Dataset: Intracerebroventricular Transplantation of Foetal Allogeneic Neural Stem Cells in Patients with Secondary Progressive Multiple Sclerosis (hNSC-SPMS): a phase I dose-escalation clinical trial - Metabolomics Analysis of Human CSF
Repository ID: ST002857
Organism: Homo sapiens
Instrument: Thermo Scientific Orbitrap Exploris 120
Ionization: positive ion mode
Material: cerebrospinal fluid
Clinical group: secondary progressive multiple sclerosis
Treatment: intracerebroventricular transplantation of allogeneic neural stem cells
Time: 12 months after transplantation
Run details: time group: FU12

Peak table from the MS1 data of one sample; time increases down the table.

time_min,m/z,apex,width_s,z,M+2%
2.32,451.0580,1.7e5,1,1,-
2.32,304.8944,1.4e5,6,-,-
2.32,253.1799,8.8e4,1,-,-
2.32,790.2484,6.4e4,5,1,41
2.32,398.3407,4.4e4,3,-,-
2.32,671.1277,4.3e4,4,-,-
2.32,485.1128,4.0e5,1,1,-
2.32,480.1573,7.6e4,2,-,-
2.32,718.1338,4.4e4,3,1,-
2.33,595.1373,2.1e5,2,1,31
2.33,427.0888,8.9e4,1,-,-
2.33,382.0713,6.8e4,2,1,-
2.33,644.1902,5.1e5,2,1,34
2.33,357.0493,3.1e5,2,-,-
2.33,649.1456,1.7e5,3,1,34
2.33,327.2143,1.5e5,9,1,-
2.33,359.2404,9.7e4,1,-,-
2.33,361.5581,8.1e4,2,2,-
2.33,382.5716,5.8e4,2,2,-
2.33,359.0461,5.3e4,2,-,-
2.33,972.1646,5.1e4,4,1,50
2.33,358.0483,4.9e4,3,-,-
2.33,359.0286,4.6e4,3,-,-
2.33,358.3680,4.3e4,5,-,-
2.34,332.3313,1.1e5,4,1,-
2.34,717.1331,6.7e4,3,-,-
2.34,709.0914,5.2e4,3,1,54
2.34,653.1249,4.8e4,3,-,-
2.34,555.0795,4.6e4,1,-,-
2.34,407.1830,4.4e5,1,1,-
2.34,928.2486,1.2e5,4,-,-
2.34,381.2613,1.2e5,1,-,-
2.34,393.2613,1.1e5,4,1,-
2.34,145.9792,7.2e4,7,-,-
2.34,795.2039,5.9e4,5,-,-
2.34,372.8818,5.8e4,5,-,-
2.34,716.1935,4.7e4,3,1,50
2.34,449.1640,3.0e5,1,-,-
2.34,123.9645,2.3e5,6,-,-
2.34,99.0139,7.7e4,3,-,-
2.34,319.2244,5.9e4,8,-,-
2.35,442.2589,3.7e5,1,1,-
2.35,397.2011,2.9e5,1,-,-
2.35,309.2061,1.5e5,1,-,-
2.35,440.2433,1.5e5,1,-,-
2.35,263.1278,9.8e4,1,-,-
2.35,435.1570,7.8e4,1,-,-
2.35,931.2048,4.7e5,5,1,68
2.35,926.2496,1.9e5,4,1,-
2.35,929.2499,7.5e4,4,-,-
2.35,431.2982,6.2e4,2,-,-
2.35,197.1536,6.1e4,2,-,-
2.36,124.0871,2.3e5,1,-,-
2.36,83.0605,1.3e5,2,-,-
2.36,218.9197,5.4e4,13,-,-
2.36,209.1536,4.0e5,1,-,-
2.36,387.2719,1.6e5,1,-,-
2.36,579.1058,8.4e4,3,1,33
2.36,382.3165,4.2e4,2,-,-
2.37,637.1092,4.4e5,1,-,-
2.37,343.2455,3.6e5,1,-,-
2.37,315.3451,1.9e5,6,1,-
2.37,243.1356,1.4e5,1,-,-
2.37,431.3156,1.1e5,1,-,-
2.37,939.5964,7.7e4,2,1,-
2.37,796.2048,4.8e4,7,-,-
2.37,440.8693,4.8e4,5,-,-
2.37,597.1167,4.8e4,1,1,-
2.37,289.1540,7.3e5,1,1,-
2.37,267.1720,7.1e5,1,1,-
2.37,299.2193,4.1e5,1,-,-
2.37,249.1850,4.1e5,1,1,-
2.37,211.1094,1.3e5,1,-,-
2.37,105.9537,1.1e5,7,-,-
2.37,330.1805,1.1e5,1,-,-
2.37,472.9022,7.8e4,7,-,-
2.37,277.2374,7.4e4,1,-,-
2.37,352.8976,6.0e4,13,-,-
2.37,312.2299,5.8e4,1,-,-
2.37,420.8851,5.6e4,13,-,-
2.37,521.2852,5.0e4,1,-,-
2.38,367.2455,1.1e5,1,-,-
2.38,647.3923,4.7e4,2,1,-
2.38,235.1693,4.8e5,1,1,-
2.38,241.1774,2.3e5,1,-,-
2.38,762.1808,8.2e4,2,1,38
2.38,577.1059,8.0e4,2,-,-
2.38,441.5668,3.9e4,1,-,-
2.38,487.0921,4.3e5,1,1,19
2.38,559.1316,4.3e5,2,-,-
2.38,355.2844,2.4e5,1,-,-
2.38,124.0871,2.3e5,1,-,-
2.38,561.1280,9.8e4,2,-,-
2.38,745.1544,7.4e4,2,1,56
2.38,727.1437,5.4e4,2,1,48
2.38,685.4360,5.4e4,4,-,-
2.38,835.1237,5.1e4,2,1,49
2.38,488.8726,4.6e4,6,-,-
2.38,90.0085,4.4e4,1,-,-
2.39,357.3000,4.0e5,1,1,-
2.39,638.1095,2.3e5,2,-,-
2.39,632.1538,7.9e4,2,-,-
2.39,640.1059,6.5e4,2,-,-
2.39,375.3106,6.3e4,2,-,-
2.39,917.1533,5.4e4,5,1,60
2.39,465.2801,1.8e5,1,1,-
2.39,533.2677,3.8e4,1,-,-
2.40,430.9139,6.6e5,6,1,3
2.40,294.9390,3.8e5,6,-,-
2.40,365.1360,3.7e5,2,1,-
2.40,427.0678,1.6e5,1,-,-
2.40,811.6035,6.7e4,2,-,-
2.40,335.2194,5.7e4,3,-,-
2.40,818.6036,5.4e4,2,-,-
2.40,132.9873,5.0e4,1,-,-
2.40,600.9886,4.4e4,1,-,-
2.40,768.5876,4.1e4,2,-,-
2.40,846.4163,4.1e4,1,1,-
2.40,173.0784,3.9e4,1,-,-
2.40,804.5519,3.9e4,2,-,-
2.40,298.0820,5.9e5,2,1,10
2.40,406.1386,5.0e5,2,1,15
2.40,135.0030,4.3e5,1,-,-
2.40,149.0449,4.3e5,2,-,-
2.40,443.0313,4.2e5,1,1,20
2.40,809.5868,3.5e5,2,-,-
2.40,415.0872,3.4e5,1,-,-
2.40,270.9778,2.4e5,1,-,-
2.40,433.0756,2.3e5,1,-,-
2.40,834.5990,2.1e5,2,1,-
2.40,216.9227,1.9e5,13,-,-
2.40,741.1957,1.7e5,1,1,-
2.40,465.0132,1.4e5,1,1,-
2.40,547.0700,8.6e4,1,-,-
2.40,396.0703,7.5e4,1,-,-
2.40,322.2718,6.1e4,2,-,-
2.40,168.0550,5.6e4,3,-,-
2.40,67.0416,5.6e4,3,-,-
2.40,375.0951,5.4e4,1,-,-
2.40,169.0523,5.4e4,2,-,-
2.40,80.9479,5.2e4,2,-,-
2.40,171.9430,5.0e4,2,-,-
2.40,150.0445,4.6e4,1,-,-
2.40,282.0509,3.8e4,1,-,-
2.41,190.0714,3.5e5,2,-,-
2.41,566.8889,1.9e5,5,-,-
2.41,540.8897,9.0e4,6,-,-
2.41,445.2562,7.8e4,1,-,-
2.41,393.1054,6.4e4,1,-,-
2.41,838.8389,6.1e4,4,-,-
2.41,282.2792,6.0e4,1,-,-
2.41,338.1090,6.0e4,1,-,-
2.41,434.1697,5.8e4,1,-,-
2.41,824.4039,5.7e4,1,2,-
2.41,431.1336,5.4e4,1,-,-
2.41,807.6361,4.2e4,1,-,-
2.41,373.2949,4.7e5,1,1,-
2.41,463.2645,4.1e5,1,1,-
2.41,390.3216,3.1e5,1,-,-
2.41,407.1017,2.3e5,1,-,-
2.41,599.2399,1.1e5,1,-,-
2.41,702.8640,9.5e4,4,-,-
2.41,608.8773,9.4e4,4,-,-
2.41,313.2349,7.0e4,1,-,-
2.41,242.5325,5.9e4,2,-,-
2.41,770.8516,5.1e4,4,-,-
2.41,507.1518,4.2e4,1,-,-
2.42,113.0711,7.4e5,1,-,-
2.42,124.0871,6.0e5,1,-,-
2.42,89.5068,4.1e5,2,-,-
2.42,383.2042,4.1e5,1,1,-
2.42,239.0950,4.0e5,1,-,-
2.42,87.0918,2.4e5,1,-,-
2.42,221.0844,1.8e5,1,-,-
2.42,367.2455,1.2e5,1,-,-
2.42,776.2323,9.3e4,1,-,-
2.42,130.5334,8.8e4,2,-,-
2.42,361.2221,7.1e4,1,-,-
2.42,108.0684,3.9e4,2,-,-
2.42,555.0795,2.7e5,1,1,-
2.42,802.3911,5.9e4,1,-,-
2.43,539.1291,6.6e5,1,1,-
2.43,631.0777,2.6e5,1,-,-
2.43,583.0927,1.4e5,2,-,-
2.43,845.1136,1.2e5,1,-,-
2.43,171.1492,9.8e4,2,-,-
2.43,75.0998,5.6e4,2,-,-
2.43,521.1184,4.7e5,4,1,-
2.44,225.0429,1.1e5,4,-,-
2.44,767.1262,8.4e4,2,-,-
2.44,217.1047,8.2e4,2,-,-
2.44,688.1873,3.5e5,3,-,-
2.44,145.9792,1.1e5,2,-,-
2.44,765.1286,9.6e4,3,-,-
2.45,694.1430,1.6e5,3,-,-
2.45,224.0632,6.9e5,3,-,-
2.45,315.0930,6.8e5,3,-,-
2.45,556.1558,3.1e5,2,1,-
2.45,80.0370,2.4e5,8,-,-
2.45,370.0568,2.0e5,2,-,-
